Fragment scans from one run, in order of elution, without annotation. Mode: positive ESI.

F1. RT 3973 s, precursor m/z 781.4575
340.1479 42.5%; 390.3958 5.1%; 406.9194 26.8%; 408.6541 5.8%; 424.6779 3.1%; 694.8380 6.5%; 725.8716 20.5%; 762.4154 4.5%; 763.3546 14.5%; 764.4602 100.0%

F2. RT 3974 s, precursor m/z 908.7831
210.2188 37.1%; 524.7324 100.0%; 525.8417 33.1%; 551.7308 29.1%; 579.7659 14.3%; 589.7407 24.7%; 590.6453 13.0%; 591.7408 18.0%; 603.6125 13.2%; 617.8179 27.6%; 850.9597 12.7%; 855.9152 22.4%; 857.9685 97.2%; 874.0161 63.9%; 875.1687 13.0%; 890.1488 31.1%; 891.0928 82.1%; 892.0670 23.6%

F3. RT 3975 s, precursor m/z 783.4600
306.7195 4.6%; 340.1151 29.9%; 341.1459 8.7%; 342.1618 21.2%; 392.4494 6.2%; 525.8882 4.0%; 630.7095 4.4%; 723.7100 20.0%; 724.7745 13.1%; 726.8535 10.5%; 727.9138 4.0%; 764.8010 22.2%; 765.7393 53.0%; 766.5798 100.0%

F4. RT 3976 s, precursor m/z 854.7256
184.1314 6.2%; 551.8152 4.5%; 578.9319 3.6%; 597.9172 3.3%; 598.8936 6.7%; 600.8324 5.6%; 699.8402 100.0%; 713.9812 38.6%; 742.8671 9.0%; 754.9786 3.4%; 794.9294 5.9%; 796.0637 12.7%; 797.1615 4.9%; 811.7483 5.1%; 819.9919 3.4%; 836.3483 12.4%; 837.1008 35.7%; 838.0146 5.3%

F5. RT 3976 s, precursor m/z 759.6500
184.0925 25.9%; 281.1995 5.3%; 364.4228 5.7%; 429.3647 5.9%; 503.4909 7.6%; 504.3277 10.9%; 518.7166 6.6%; 531.7083 5.9%; 668.9015 5.8%; 685.6608 6.1%; 699.8694 10.9%; 701.0212 12.0%; 701.9473 34.8%; 703.6191 11.7%; 723.9700 12.3%; 740.8918 27.0%; 741.9386 100.0%; 742.9902 17.7%

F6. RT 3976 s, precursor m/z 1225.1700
393.4478 19.7%; 577.7061 34.3%; 601.0116 25.6%; 601.7097 32.7%; 611.6069 24.2%; 620.2090 32.6%; 621.5901 84.8%; 622.7456 97.3%; 638.6848 50.0%; 641.8282 21.5%; 664.5569 31.0%; 666.0436 20.6%; 698.8693 20.4%; 699.8501 33.6%; 889.8835 18.9%; 975.2820 22.3%; 1166.3895 27.2%; 1207.4939 100.0%

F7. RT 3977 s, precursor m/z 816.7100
184.1559 67.7%; 185.1073 8.9%; 562.8541 9.1%; 631.7805 100.0%; 675.8693 5.7%; 701.7968 5.7%; 781.2539 3.5%; 798.1356 5.8%; 798.9836 38.2%

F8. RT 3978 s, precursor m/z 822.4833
517.7408 16.2%; 523.6245 18.6%; 548.7452 25.1%; 549.7092 43.5%; 665.3009 17.9%; 667.9932 18.5%; 674.9099 30.3%; 721.0468 20.0%; 735.9835 21.6%; 746.1433 21.8%; 763.5950 47.1%; 765.1337 20.1%; 767.0428 28.5%; 780.0242 21.0%; 789.1473 20.0%; 804.2754 32.8%; 805.0778 100.0%; 806.1307 28.7%

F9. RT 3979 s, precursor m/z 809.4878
497.7406 9.5%; 536.6097 9.8%; 552.8041 7.1%; 603.8153 7.2%; 685.0659 13.0%; 687.8810 8.0%; 697.8901 10.8%; 711.9984 13.2%; 749.6528 15.2%; 750.8458 62.2%; 751.9589 11.8%; 752.9087 9.8%; 753.8813 100.0%; 765.9001 13.0%; 767.0232 16.9%; 791.0603 69.3%; 791.9847 80.4%; 792.9781 9.9%

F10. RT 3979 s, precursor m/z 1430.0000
291.1301 19.9%; 792.2050 33.1%; 798.8781 37.1%; 825.4728 32.8%; 851.6842 35.4%; 852.9094 33.2%; 853.7924 100.0%; 854.7242 26.6%; 975.2052 23.8%; 1180.6481 28.0%; 1260.0497 19.3%; 1286.4192 31.4%; 1318.5692 32.2%; 1322.7255 24.7%; 1370.7228 27.2%; 1374.4932 23.1%; 1411.3427 32.5%; 1412.5194 89.6%

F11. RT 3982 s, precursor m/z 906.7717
573.7826 5.8%; 575.7951 10.8%; 577.8129 31.4%; 589.7731 19.7%; 599.7821 8.5%; 601.6676 5.5%; 603.7994 7.1%; 615.7209 27.6%; 617.8115 6.1%; 751.9343 11.6%; 757.9358 5.1%; 854.0518 34.0%; 856.0045 100.0%; 872.0082 61.7%; 873.0847 9.2%; 888.1467 8.3%; 889.0808 41.9%; 890.0847 5.6%

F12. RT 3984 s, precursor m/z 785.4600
342.1341 6.5%; 343.1013 5.1%; 391.6779 23.8%; 393.4803 4.5%; 410.6892 16.8%; 490.5589 4.8%; 669.0521 5.2%; 673.8900 6.1%; 687.9409 4.5%; 725.8055 18.5%; 726.9430 10.4%; 727.8939 7.3%; 743.0504 4.6%; 749.1106 6.6%; 750.0857 8.4%; 766.9963 49.6%; 768.0281 100.0%; 768.8616 38.1%

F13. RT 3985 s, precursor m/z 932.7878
575.7770 5.6%; 577.6902 7.8%; 599.6852 5.4%; 601.8414 5.1%; 603.7415 11.0%; 615.6524 21.7%; 643.7987 3.6%; 755.8888 4.9%; 759.7953 3.4%; 784.0280 4.3%; 870.0869 3.3%; 879.9762 25.8%; 881.9982 100.0%; 897.9537 74.0%; 899.1152 8.7%; 914.1597 11.4%; 915.0615 40.2%; 916.0242 6.1%

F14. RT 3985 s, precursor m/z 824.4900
409.2896 10.9%; 537.7778 10.5%; 550.6851 26.1%; 553.4299 10.2%; 567.8815 14.2%; 579.8947 11.8%; 613.8517 11.2%; 683.9236 15.9%; 700.4829 12.7%; 701.9888 10.5%; 732.9868 17.7%; 766.1106 47.0%; 766.9781 29.9%; 788.8396 16.1%; 795.3304 9.0%; 806.2063 51.9%; 807.0616 100.0%; 807.9955 14.6%

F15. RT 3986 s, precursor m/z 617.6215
211.2385 3.0%; 375.6567 3.6%; 463.6817 9.0%; 477.6891 11.2%; 491.7193 8.5%; 505.7022 6.4%; 515.7178 3.7%; 519.8176 7.2%; 533.8074 6.8%; 543.8859 4.7%; 547.7980 7.5%; 559.7949 6.4%; 561.7759 11.3%; 571.9386 6.2%; 581.8793 8.2%; 599.0995 7.9%; 599.8516 100.0%; 600.7037 8.6%

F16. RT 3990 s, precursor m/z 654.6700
635.9532 33.8%; 636.8816 100.0%

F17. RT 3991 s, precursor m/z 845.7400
184.1069 100.0%; 185.1355 14.3%; 186.0918 5.4%; 551.7774 3.4%; 589.7313 12.3%; 659.8702 5.3%; 660.8303 36.6%; 787.9347 3.7%; 810.1671 3.5%; 827.0884 11.6%; 827.9838 55.4%; 828.9546 4.8%

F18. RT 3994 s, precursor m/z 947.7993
550.8699 11.1%; 663.7251 3.8%; 846.0580 3.9%; 854.0469 3.8%; 866.0614 3.7%; 872.0190 8.4%; 874.1239 3.1%; 884.2313 3.4%; 887.2830 4.0%; 888.2487 3.2%; 889.0388 5.8%; 890.0857 10.0%; 897.1456 3.2%; 899.1869 3.1%; 913.0530 6.7%; 929.1705 19.3%; 930.0925 100.0%; 931.0903 7.2%

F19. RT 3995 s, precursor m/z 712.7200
469.6564 10.9%; 494.6691 19.5%; 495.6523 19.5%; 521.5838 6.7%; 522.6725 15.1%; 523.6756 23.3%; 550.7906 7.7%; 551.7561 11.8%; 581.9678 6.9%; 600.7427 6.5%; 611.8824 6.8%; 654.0791 11.5%; 654.9542 16.8%; 655.7920 75.6%; 656.7910 100.0%; 693.9332 19.9%; 694.9390 37.0%; 695.8671 15.5%

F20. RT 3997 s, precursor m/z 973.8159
603.8196 4.3%; 856.9747 3.3%; 869.0292 3.6%; 872.0466 4.4%; 880.0466 5.0%; 898.1212 8.5%; 911.1890 3.5%; 913.0829 4.5%; 914.2402 5.5%; 915.3312 10.0%; 916.1598 5.3%; 928.3092 3.5%; 938.2606 3.3%; 939.2056 4.5%; 955.1113 21.0%; 956.1432 100.0%; 957.1737 8.8%

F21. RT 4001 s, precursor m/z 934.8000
577.7484 33.3%; 589.7103 21.8%; 601.8531 13.3%; 605.7934 10.3%; 615.7231 35.4%; 617.7186 26.8%; 785.9226 10.3%; 853.9722 22.0%; 856.0460 9.6%; 871.9319 31.5%; 882.0463 24.6%; 884.0270 47.7%; 899.1917 9.0%; 900.1245 59.6%; 901.1471 7.9%; 916.1884 16.9%; 917.1140 100.0%; 918.1062 9.8%

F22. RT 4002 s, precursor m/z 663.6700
551.4482 14.0%; 607.5958 100.0%; 644.9274 13.2%; 645.8876 29.3%; 646.9241 7.0%

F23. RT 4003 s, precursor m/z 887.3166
575.7413 12.1%; 587.6940 11.5%; 603.8443 7.5%; 604.8628 8.1%; 613.7053 7.9%; 615.7305 8.9%; 630.8010 8.3%; 701.8859 10.9%; 703.8556 8.5%; 774.9429 7.6%; 799.9286 16.5%; 800.8883 8.7%; 826.9309 18.2%; 827.9586 12.9%; 829.0905 8.9%; 869.0679 100.0%; 870.0653 86.9%; 870.9535 13.9%

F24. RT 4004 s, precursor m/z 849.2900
149.0449 70.9%; 167.0555 18.1%; 184.0733 31.6%; 221.0842 100.0%; 222.0847 40.8%; 223.0807 28.6%; 225.0429 80.6%; 226.0428 34.8%; 227.0386 26.0%; 239.0946 59.0%; 240.0953 26.4%; 241.0915 22.0%; 274.9697 39.0%; 295.1032 22.8%; 299.0620 39.0%; 300.0625 20.3%; 301.0589 24.0%; 575.5020 35.7%

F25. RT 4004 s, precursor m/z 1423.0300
548.7830 14.9%; 573.7268 27.9%; 574.9602 13.2%; 575.7891 44.6%; 576.8949 15.8%; 601.8439 20.3%; 821.8408 20.1%; 822.9319 31.1%; 829.9010 23.4%; 845.7205 15.6%; 847.7491 78.1%; 848.7286 91.6%; 849.7520 99.7%; 850.8043 100.0%; 873.8634 15.2%; 875.8816 64.8%; 876.7751 27.5%; 1405.6377 17.1%

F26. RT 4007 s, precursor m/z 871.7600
184.1793 100.0%; 559.6830 5.9%; 575.8157 3.9%; 577.7312 4.6%; 587.8189 3.5%; 589.7172 5.7%; 614.7823 3.8%; 615.7064 45.9%; 617.7813 4.0%; 643.7839 3.5%; 686.8853 6.8%; 759.1317 3.9%; 811.9772 4.7%; 814.0887 5.7%; 815.8290 4.3%; 836.1570 3.5%; 853.0680 17.8%; 854.0277 75.3%

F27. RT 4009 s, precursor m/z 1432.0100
552.2441 37.6%; 771.9121 29.6%; 801.7942 25.2%; 826.8347 41.8%; 844.9547 33.8%; 855.2910 87.9%; 856.9020 38.4%; 865.9501 28.1%; 908.9346 30.7%; 992.3250 28.3%; 1014.0337 38.4%; 1062.0510 25.6%; 1145.0717 23.6%; 1192.3069 39.9%; 1358.3708 48.8%; 1370.8311 27.2%; 1395.9237 24.0%; 1414.6420 100.0%

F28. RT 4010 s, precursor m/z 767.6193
459.4669 5.5%; 513.6685 8.1%; 539.7168 10.0%; 636.9805 8.3%; 651.0547 7.0%; 654.6709 4.5%; 655.7001 5.1%; 662.9888 4.5%; 679.0795 4.8%; 693.9004 14.9%; 707.0540 10.4%; 707.9866 4.8%; 709.8967 15.2%; 710.9137 16.7%; 711.8306 70.0%; 749.0209 28.2%; 749.9020 100.0%; 750.8160 15.4%

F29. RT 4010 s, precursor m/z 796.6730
95.0852 7.2%; 107.8510 5.9%; 113.9436 5.2%; 148.1425 4.9%; 184.0733 100.0%; 221.1049 6.4%; 273.8385 5.3%; 294.3143 7.0%; 377.3570 5.2%; 419.4831 5.0%; 448.4782 4.9%; 630.1393 5.1%; 666.3300 5.8%; 695.7116 6.2%; 745.5107 12.2%; 750.7126 14.2%; 760.8477 4.9%; 778.7106 12.1%

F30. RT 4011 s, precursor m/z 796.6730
184.0764 7.2%; 475.4366 6.5%; 629.7617 3.9%; 655.6866 9.9%; 684.7697 4.5%; 697.5494 3.9%; 709.8044 12.3%; 737.7587 11.4%; 738.9890 9.6%; 739.9171 6.5%; 740.8522 23.4%; 747.7170 5.6%; 751.8630 13.3%; 761.8384 3.6%; 763.7882 26.4%; 778.0320 13.2%; 778.9734 100.0%; 779.9016 19.2%

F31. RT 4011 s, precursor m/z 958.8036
575.6992 13.7%; 577.7870 9.8%; 601.6771 6.4%; 603.7196 23.1%; 625.9041 6.2%; 641.7407 18.2%; 659.8091 6.6%; 809.9996 6.1%; 898.3226 6.3%; 901.1516 6.0%; 905.9952 27.3%; 908.0577 100.0%; 923.3712 7.1%; 924.0408 76.3%; 925.0303 8.5%; 940.2913 25.0%; 941.1208 60.8%; 942.0702 11.5%

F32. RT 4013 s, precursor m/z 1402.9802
571.6250 22.7%; 612.8696 29.2%; 703.5667 17.1%; 802.0393 18.9%; 825.8253 28.9%; 1014.1622 18.5%; 1064.9863 18.0%; 1122.2449 19.1%; 1149.4709 23.1%; 1186.6235 15.5%; 1316.2665 20.6%; 1328.6613 14.6%; 1343.7054 21.7%; 1344.6821 59.6%; 1346.5035 20.8%; 1360.4781 20.3%; 1385.6659 18.6%; 1386.7052 100.0%

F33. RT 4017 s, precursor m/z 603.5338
93.0700 9.7%; 95.0857 55.5%; 97.1013 31.5%; 107.0856 9.2%; 109.1013 40.7%; 111.1170 16.3%; 121.1012 32.3%; 123.1169 22.6%; 135.1168 32.8%; 137.1325 10.1%; 149.1325 17.8%; 151.1481 9.5%; 153.1273 4.6%; 163.1481 7.7%; 165.1637 8.9%; 247.2419 16.2%; 265.2527 39.2%; 603.5411 100.0%

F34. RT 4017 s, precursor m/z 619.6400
95.0856 12.5%; 97.1013 10.5%; 109.1013 17.5%; 111.1169 11.5%; 121.1013 7.2%; 123.1168 15.7%; 129.0908 5.1%; 135.1171 3.6%; 137.1325 9.4%; 139.1122 3.4%; 149.1327 8.9%; 151.1481 4.2%; 163.1479 4.2%; 165.1643 3.9%; 171.1493 4.5%; 563.4934 10.8%; 601.6255 9.2%; 619.6449 100.0%

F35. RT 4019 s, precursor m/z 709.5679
597.4433 33.3%; 653.5053 100.0%; 709.5688 11.3%

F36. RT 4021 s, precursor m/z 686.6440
357.3705 5.1%; 384.4674 4.6%; 429.3018 12.3%; 430.3843 5.7%; 431.2948 23.4%; 432.1646 4.4%; 523.6874 5.2%; 541.7222 4.5%; 626.7907 5.7%; 627.8836 11.2%; 628.9536 18.6%; 630.7939 7.5%; 651.1724 8.4%; 651.8623 21.7%; 654.7810 4.8%; 667.9252 42.2%; 668.9242 100.0%; 669.8237 40.7%

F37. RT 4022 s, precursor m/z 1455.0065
95.0853 8.1%; 256.9567 11.9%; 263.8438 6.3%; 266.2540 8.5%; 274.9692 100.0%; 275.9716 13.5%; 276.9727 27.0%; 565.7729 6.7%; 576.5068 22.3%; 577.5096 26.0%; 578.5162 14.5%; 603.5385 8.1%; 604.5383 30.5%; 605.5388 23.9%; 609.7217 6.2%; 643.1869 6.5%; 1263.0898 8.4%; 1356.6484 5.9%

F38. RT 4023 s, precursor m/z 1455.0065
575.7955 13.6%; 576.7341 36.4%; 577.7425 25.5%; 578.7253 11.0%; 603.7172 24.0%; 604.7979 44.6%; 605.7404 37.6%; 606.7296 17.1%; 849.6913 21.8%; 850.6716 60.8%; 851.6671 98.1%; 852.8108 66.5%; 853.7668 22.7%; 877.7952 24.2%; 878.7653 74.3%; 879.7603 100.0%; 880.7457 79.2%; 881.7915 34.1%

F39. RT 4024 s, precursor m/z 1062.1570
268.3002 10.2%; 282.3159 9.6%; 296.3314 18.9%; 506.5660 5.3%; 520.5818 5.7%; 524.5767 98.1%; 538.5920 100.0%

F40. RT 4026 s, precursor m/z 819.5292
184.1254 38.3%; 322.2019 94.1%; 464.3266 24.4%; 480.7403 9.0%; 552.0757 7.8%; 563.7891 7.4%; 616.9447 9.6%; 632.9601 23.5%; 633.7696 12.1%; 634.8710 45.8%; 649.9449 7.5%; 760.1339 13.9%; 763.9753 10.3%; 774.1361 8.1%; 783.7971 14.4%; 801.0631 65.7%; 802.0133 89.1%; 802.8500 100.0%

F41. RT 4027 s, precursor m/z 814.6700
184.1062 20.3%; 266.3320 4.3%; 364.3583 57.2%; 390.3889 7.5%; 392.3950 100.0%; 423.5144 41.9%; 451.5440 36.8%; 629.7175 18.7%; 796.0300 9.9%; 796.9282 53.1%

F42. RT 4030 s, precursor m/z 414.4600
282.3156 25.9%; 283.3188 64.0%; 284.3230 20.6%; 285.3345 34.9%; 286.3377 9.3%; 300.3259 33.5%; 301.3293 100.0%; 302.3326 29.1%; 414.4574 19.1%

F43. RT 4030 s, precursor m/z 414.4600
158.2048 10.0%; 367.6993 52.2%; 368.6544 100.0%; 397.3420 11.5%; 411.9806 6.8%

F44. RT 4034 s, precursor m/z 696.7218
422.6727 7.3%; 436.6855 3.7%; 438.6816 6.6%; 636.8788 4.7%; 640.6860 3.1%; 650.8893 4.8%; 661.0352 4.0%; 661.9105 4.5%; 663.0308 4.9%; 677.9319 10.5%; 678.9087 100.0%; 679.7996 6.1%

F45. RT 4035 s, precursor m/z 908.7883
538.8312 100.0%; 539.8279 36.5%; 551.7542 6.7%; 577.7649 27.9%; 589.7683 7.4%; 591.8197 6.3%; 601.8278 17.5%; 603.8226 7.5%; 617.7431 23.3%; 625.8263 16.4%; 626.7803 9.5%; 717.9386 11.6%; 768.0205 6.1%; 856.0636 15.8%; 858.0333 46.1%; 874.0042 32.3%; 890.0721 20.7%; 891.1105 31.8%

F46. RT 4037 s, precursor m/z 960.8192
577.7318 21.4%; 603.7399 19.2%; 605.7333 6.5%; 615.7664 5.9%; 617.7657 6.6%; 625.8032 7.0%; 627.7077 8.2%; 641.7545 5.9%; 643.7387 37.7%; 812.0424 7.7%; 908.0334 33.9%; 910.0680 82.2%; 925.1809 9.0%; 926.0725 100.0%; 927.1377 7.3%; 942.2111 14.9%; 943.1107 62.7%; 944.0767 49.9%

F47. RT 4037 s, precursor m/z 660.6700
293.0552 7.1%; 630.9158 14.2%; 642.0511 7.7%; 642.9126 100.0%

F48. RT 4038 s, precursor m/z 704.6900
184.0999 5.7%; 522.8604 3.4%; 644.9412 3.8%; 647.7749 4.9%; 648.8214 4.9%; 668.9416 4.6%; 685.9741 18.9%; 686.9404 100.0%; 687.8580 8.0%

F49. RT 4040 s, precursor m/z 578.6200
480.7288 40.7%; 503.8452 5.3%; 518.8424 5.0%; 519.8591 5.5%; 520.7849 6.4%; 521.7933 10.2%; 522.8030 9.2%; 535.8072 5.7%; 536.8287 5.2%; 541.8263 6.3%; 542.8046 6.7%; 543.8433 6.9%; 559.7988 48.4%; 560.8306 100.0%; 561.8111 34.0%

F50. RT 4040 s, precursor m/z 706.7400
97.1014 3.4%; 123.1170 4.7%; 184.0734 100.0%; 688.7187 3.1%; 706.7473 50.3%

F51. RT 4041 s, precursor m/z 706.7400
184.0724 13.1%; 366.4291 3.8%; 421.4490 5.5%; 523.7721 3.6%; 579.6221 3.2%; 580.7213 5.5%; 590.8025 3.3%; 646.9021 5.7%; 648.8276 9.3%; 649.7644 5.2%; 650.7830 5.9%; 660.9985 4.4%; 670.8733 4.3%; 687.9735 24.3%; 688.8810 100.0%; 689.8567 25.6%

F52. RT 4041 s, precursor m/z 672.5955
150.0677 10.5%; 330.3777 4.2%; 402.3956 31.6%; 420.4819 100.0%; 539.8469 10.4%; 540.8455 23.1%; 541.8538 6.1%; 554.8389 5.0%; 608.8990 12.1%; 609.9249 3.2%; 614.7676 3.2%; 615.7885 3.0%; 653.9299 16.7%; 654.9030 15.0%; 655.8776 11.4%

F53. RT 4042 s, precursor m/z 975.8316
578.8756 5.0%; 617.6831 4.1%; 687.9594 3.9%; 789.4637 3.6%; 844.0959 3.7%; 882.1968 3.9%; 900.1949 9.1%; 912.3534 3.7%; 915.2922 4.2%; 916.1791 9.5%; 917.0231 4.9%; 918.2069 8.9%; 930.1693 4.8%; 940.2679 5.9%; 941.1743 7.0%; 957.1788 24.9%; 958.1350 100.0%; 959.0963 11.7%

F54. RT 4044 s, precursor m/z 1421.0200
660.8000 28.4%; 709.0358 42.1%; 835.0079 78.6%; 845.6578 34.5%; 846.7120 32.0%; 850.3372 28.5%; 860.9052 77.1%; 872.7065 66.6%; 874.8147 37.3%; 899.7775 34.1%; 1052.4722 40.8%; 1219.4015 30.0%; 1221.3275 24.5%; 1235.6481 33.7%; 1329.7369 24.9%; 1332.6356 32.1%; 1346.0560 26.0%; 1403.5925 100.0%

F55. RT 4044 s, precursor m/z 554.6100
283.3200 1.4%; 296.3319 30.1%; 297.3353 40.9%; 298.3385 5.8%; 300.3267 3.7%; 301.3300 4.8%; 535.6019 18.4%; 536.6055 6.6%; 554.6154 100.0%

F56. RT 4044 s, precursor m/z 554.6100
536.0157 100.0%; 537.0167 3.4%

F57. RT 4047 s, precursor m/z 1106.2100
296.3314 3.6%; 552.6076 48.0%; 553.6109 100.0%; 554.6143 46.3%

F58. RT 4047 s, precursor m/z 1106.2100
552.9462 53.5%; 553.8633 100.0%; 554.7905 48.3%

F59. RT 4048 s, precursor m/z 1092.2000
296.3314 5.7%; 297.3345 3.8%; 538.5922 50.1%; 539.5955 97.5%; 540.5988 45.5%; 552.6078 46.4%; 553.6111 100.0%; 554.6144 50.7%

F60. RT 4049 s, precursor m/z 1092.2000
538.8274 73.9%; 539.7803 95.6%; 540.7480 23.3%; 552.8531 74.8%; 553.7902 100.0%; 554.7567 26.8%

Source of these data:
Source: Homo sapiens
Mass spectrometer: LTQ Orbitrap Velos
Time: 48 h
Material: primary human airway epithelial cells
Treatment: icMERS-CoV infection
Method: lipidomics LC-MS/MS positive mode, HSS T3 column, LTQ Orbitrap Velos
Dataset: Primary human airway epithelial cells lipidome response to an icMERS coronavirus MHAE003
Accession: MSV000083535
